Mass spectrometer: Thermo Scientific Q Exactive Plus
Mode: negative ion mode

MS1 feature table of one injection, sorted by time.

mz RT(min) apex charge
131.036 15.86 9.2e4 -
113.926 15.87 9.1e4 -
169.025 15.87 3.8e5 -
124.002 15.90 1.9e5 -
619.505 15.92 1.1e5 1
580.494 15.92 9.9e4 1
124.002 15.95 2.4e5 -
99.926 15.96 1.5e5 -
90.010 15.97 2.3e5 -
131.036 15.97 1.4e5 -
116.928 15.99 1.6e5 -
191.007 16.01 1.2e5 -
169.025 16.02 4.1e5 -
98.939 16.05 1.8e5 -
131.036 16.05 1.7e5 -
90.010 16.05 1.5e5 -
107.036 16.05 1.3e5 -
83.025 16.05 8.9e4 -
116.928 16.06 4.2e5 -
145.924 16.06 3.3e5 -
327.290 16.06 2.1e5 1
383.189 16.08 6.1e5 1
283.264 16.08 4.9e5 1
270.208 16.08 2.5e5 1
339.200 16.08 2.0e5 1
117.919 16.08 1.6e5 -
329.270 16.08 9.0e4 1
116.921 16.10 7.0e5 1
101.934 16.10 5.0e5 -
116.928 16.10 4.5e5 -
99.926 16.10 3.9e5 1
145.924 16.10 3.7e5 1
113.926 16.10 3.0e5 -
231.932 16.10 2.2e5 -
98.939 16.10 2.2e5 -
142.929 16.10 1.7e5 -
265.148 16.10 1.2e5 1
591.390 16.10 4.5e5 1
600.521 16.10 4.2e5 1
106.041 16.12 1.0e6 -
